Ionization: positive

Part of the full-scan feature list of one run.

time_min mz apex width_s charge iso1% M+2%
15.17 615.409 1.2e2 9 - - -
15.17 756.543 1.0e2 14 - - -
15.17 752.495 8.8e1 4 - - -
15.17 633.420 6.8e1 16 - - -
15.17 640.298 5.6e1 3 - - -
15.17 852.581 5.4e1 8 - - -
15.17 736.495 4.4e1 5 - - -
15.18 705.423 9.9e1 19 - - -
15.18 861.489 7.0e1 3 - - -
15.18 852.593 5.0e1 7 - - -
15.18 732.557 3.8e1 3 - - -
15.18 139.991 3.4e1 5 - - -
15.18 961.578 3.0e1 5 - - -
15.19 529.392 1.2e2 11 1 37 -
15.19 691.289 1.2e2 10 1 49 -
15.19 765.480 8.9e1 10 - - -
15.19 775.525 8.5e1 5 - - -
15.19 673.435 8.3e1 12 - - -
15.19 703.281 7.0e1 9 - - -
15.19 672.434 6.5e1 4 - - -
15.19 595.469 6.3e1 8 - - -
15.19 601.425 5.8e1 3 - - -
15.19 432.218 5.3e1 8 1 40 -
15.19 404.227 4.8e1 9 - - -
15.19 381.238 4.0e1 8 - - -
15.19 715.211 3.4e1 4 - - -
15.19 734.471 3.3e1 5 - - -
15.19 948.512 3.0e1 8 - - -
15.20 685.286 1.1e2 5 - - -
15.20 572.482 8.2e1 4 - - -
15.20 665.404 5.4e1 7 - - -
15.20 704.297 3.8e1 6 - - -
15.20 702.474 9.3e1 9 - - -
15.20 100.012 8.1e1 41 - - -
15.20 243.883 6.8e1 8 - - -
15.20 660.428 5.4e1 6 - - -
15.20 505.241 5.4e1 5 - - -
15.20 832.509 5.3e1 8 - - -
15.20 404.224 4.7e1 7 2 80 -
15.20 632.408 3.8e1 3 - - -
15.20 101.967 3.2e1 21 - - -
15.21 883.502 8.5e1 9 - - -
15.21 719.296 5.4e1 5 - - -
15.21 867.444 4.6e1 6 - - -
15.21 951.572 4.5e1 7 - - -
15.21 735.279 4.4e1 5 - - -
15.21 666.402 3.9e1 8 - - -
15.21 145.956 3.4e1 18 - - -
15.22 503.360 6.5e1 12 - - -
15.22 701.284 6.3e1 5 1 49 -
15.22 879.528 3.9e1 6 - - -
15.23 753.483 8.4e1 7 - - -
15.23 705.433 8.2e1 4 - - -
15.23 692.284 5.9e1 4 - - -
15.23 504.748 4.2e1 9 - - -
15.23 742.514 3.4e1 5 - - -
15.23 748.490 3.3e1 5 - - -
15.23 315.192 3.2e1 6 - - -
15.23 605.240 3.0e1 4 - - -
15.24 725.474 3.6e1 8 - - -
15.24 865.410 3.1e1 4 - - -
15.24 899.469 3.0e1 9 - - -
15.25 712.445 8.5e1 5 - - -
15.25 1213.547 7.7e1 6 1 75 -
15.25 856.430 5.5e1 7 - - -
15.25 409.698 5.3e1 4 - - -
15.25 823.549 5.2e1 6 - - -
15.25 730.452 4.5e1 3 - - -
15.25 647.400 4.4e1 5 - - -
15.25 705.274 3.7e1 6 - - -
15.25 690.279 3.6e1 8 - - -
15.25 679.251 3.5e1 6 - - -
15.25 835.443 3.2e1 4 - - -
15.25 543.372 3.1e1 7 - - -
15.26 807.538 1.2e2 4 1 44 -
15.26 673.289 1.1e2 10 1 47 83
15.26 711.361 1.0e2 6 - - -
15.26 743.477 1.0e2 7 - - -
15.26 767.493 9.1e1 9 - - -
15.26 990.541 8.8e1 12 - - -
15.26 504.240 7.5e1 10 - - -
15.26 672.301 7.0e1 5 - - -
15.26 867.417 6.4e1 5 - - -
15.26 726.466 3.9e1 3 - - -
15.26 502.363 3.2e1 6 - - -
15.26 680.262 3.2e1 5 - - -
15.26 677.366 1.2e2 6 - - -
15.26 642.280 1.2e2 5 - - -
15.26 639.279 1.1e2 8 - - -
15.26 803.477 1.0e2 6 - - -
15.26 822.536 9.3e1 4 - - -
15.26 699.409 8.6e1 10 - - -
15.26 596.491 7.6e1 5 - - -
15.26 773.380 7.3e1 7 - - -
15.26 410.202 6.8e1 6 - - -
15.26 475.308 6.7e1 9 1 39 -
15.26 740.505 6.1e1 3 - - -
15.26 659.390 5.9e1 6 - - -
15.26 307.227 5.7e1 5 - - -
15.26 519.395 5.5e1 6 - - -
15.26 593.859 4.5e1 5 - - -
15.26 701.272 3.9e1 6 - - -
15.27 595.493 1.2e2 6 - - -
15.27 555.371 1.2e2 7 1 38 -
15.27 627.284 1.0e2 8 1 52 -
15.27 751.396 9.8e1 5 - - -
15.27 640.274 9.6e1 9 - - -
15.27 706.421 7.3e1 17 - - -
15.27 638.284 7.2e1 4 - - -
15.27 475.306 7.2e1 4 1 37 -
15.27 735.427 4.5e1 4 - - -
15.27 517.383 4.3e1 11 - - -
15.27 245.883 3.5e1 13 - - -
15.27 1215.550 3.1e1 4 - - -
15.28 409.199 1.1e2 8 2 51 -
15.28 607.274 1.1e2 6 - - -
15.28 410.194 6.6e1 5 - - -
15.28 594.511 6.1e1 3 - - -
15.28 349.234 4.9e1 5 - - -
15.28 703.463 4.5e1 9 - - -
15.28 721.415 4.4e1 4 - - -
15.28 531.386 3.1e1 7 - - -
15.28 634.419 3.1e1 7 - - -
15.29 609.279 1.2e2 5 - - -
15.29 719.427 6.7e1 6 - - -
15.29 596.011 6.5e1 3 - - -
15.29 869.397 6.1e1 4 - - -
15.29 884.510 5.5e1 3 - - -
15.29 597.279 5.4e1 4 - - -
15.29 660.431 5.1e1 3 - - -
15.29 349.131 4.9e1 3 - - -
15.29 516.341 3.1e1 3 - - -
15.29 145.956 3.0e1 18 - - -
15.30 775.408 6.0e1 8 - - -
15.30 766.492 5.9e1 4 - - -
15.31 608.277 8.6e1 9 - - -
15.31 756.558 8.6e1 8 - - -
15.31 501.363 8.0e1 8 - - -
15.31 678.372 6.9e1 8 - - -
15.31 665.398 5.5e1 8 - - -
15.31 734.468 4.5e1 5 - - -
15.31 229.142 3.1e1 10 - - -
15.31 648.412 3.0e1 9 - - -
15.31 720.431 5.0e1 9 - - -
15.32 611.288 8.0e1 7 - - -
15.32 610.277 7.2e1 6 - - -
15.32 694.435 4.5e1 6 - - -
15.33 115.966 1.3e2 36 - - -
15.33 827.494 1.1e2 7 - - -
15.33 808.526 8.7e1 8 - - -
15.33 616.260 3.4e1 6 - - -
15.34 1005.583 1.2e2 6 1 71 32
15.34 1006.583 7.6e1 6 1 53 -
15.34 715.488 3.9e1 2 - - -
15.35 639.287 8.8e1 11 - - -
15.35 775.512 8.1e1 7 - - -
15.35 337.270 3.9e1 3 - - -
15.35 869.409 3.5e1 5 1 64 -
15.35 900.450 3.4e1 5 - - -
15.36 719.419 8.7e1 6 - - -
15.36 826.561 4.6e1 7 - - -
15.36 591.494 3.8e1 3 - - -
15.36 229.140 3.6e1 5 - - -
15.37 746.489 1.0e2 5 - - -
15.37 469.284 9.8e1 14 1 33 -
15.37 1000.628 7.6e1 5 - - -
15.37 425.210 6.2e1 6 2 49 -
15.37 307.226 5.3e1 3 - - -
15.37 758.566 4.5e1 2 - - -
15.37 894.585 7.5e1 6 - - -
15.37 381.256 5.3e1 7 - - -
15.37 103.958 4.2e1 46 - - -
15.37 383.154 3.2e1 5 - - -
15.38 752.487 9.4e1 4 - - -
15.38 821.462 5.1e1 5 - - -
15.38 626.450 3.7e1 6 - - -
15.38 426.213 3.7e1 4 - - -
15.38 401.207 3.6e1 5 2 47 -
15.38 698.395 3.6e1 3 - - -
15.38 835.474 3.5e1 4 - - -
15.39 759.429 1.2e2 7 - - -
15.39 805.439 1.0e2 3 - - -
15.39 643.285 9.8e1 5 - - -
15.39 750.416 8.3e1 5 - - -
15.39 710.402 7.8e1 5 - - -
15.39 149.024 6.8e1 54 - - -
15.40 738.451 1.3e2 4 1 55 -
15.40 795.514 1.1e2 7 - - -
15.40 893.579 1.1e2 7 - - -
15.40 765.467 8.1e1 14 - - -
15.40 697.380 7.0e1 5 - - -
15.40 704.419 6.2e1 3 - - -
15.40 854.558 6.1e1 7 - - -
15.40 692.427 5.6e1 15 - - -
15.40 757.556 5.0e1 5 - - -
15.40 679.366 4.8e1 10 - - -
15.40 539.383 3.3e1 8 - - -
15.41 836.556 5.0e1 7 1 53 -
15.41 694.425 3.0e1 3 - - -
15.42 843.467 8.6e1 10 - - -
